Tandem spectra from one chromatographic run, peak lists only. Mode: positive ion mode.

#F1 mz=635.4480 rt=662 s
[172.0987,3] [509.3035,14] [635.4482,100]

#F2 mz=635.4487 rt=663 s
[172.1013,2] [341.2680,3] [509.3121,6] [633.4589,4] [633.9120,3] [635.4483,100]

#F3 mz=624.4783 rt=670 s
[138.0301,8] [139.0356,10] [211.0588,18] [212.0626,4] [223.1295,9] [253.1022,5] [267.1179,4] [291.1945,5] [295.1568,5] [323.1868,6] [335.2557,11] [365.2210,5] [407.2780,14] [477.3515,4] [478.3586,4] [540.0058,5] [603.4539,7] [604.4779,7] [621.4692,100] [622.0275,26] [622.4741,72] [624.4773,5]

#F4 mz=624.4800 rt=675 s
[207.0991,17] [208.1049,5] [226.9444,4] [245.9309,4] [263.1244,5] [268.9874,7] [313.2748,8] [314.2804,6] [335.2524,4] [407.2767,5] [408.2772,4] [449.3260,4] [518.3554,4] [519.3633,56] [520.3654,29] [521.3730,13] [540.0049,5] [603.4469,11] [621.4697,100] [622.0287,32] [622.4720,92] [624.4774,6]

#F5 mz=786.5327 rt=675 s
[123.0932,5] [124.0871,100] [125.0836,11] [125.1038,9] [126.0747,6] [207.0971,6] [519.3625,14] [621.4728,12] [622.4697,5]

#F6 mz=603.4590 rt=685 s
[291.1933,20] [292.1974,8] [313.2666,4] [314.2870,5] [603.4577,100]

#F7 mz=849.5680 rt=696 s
[849.5721,100]

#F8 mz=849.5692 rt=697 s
[166.0718,5] [172.0990,5] [226.9574,7] [509.3074,5] [849.5692,100]

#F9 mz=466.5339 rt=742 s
[158.9607,7] [242.2854,6] [243.9403,6] [376.1760,11] [377.1710,6] [404.2010,5] [464.2088,19] [466.5330,100]

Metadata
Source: Cyanobacteria
Acquired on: maXis
Data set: Cyanobacteria Plate 32 33 34
Tags: cyanobacterial extracts
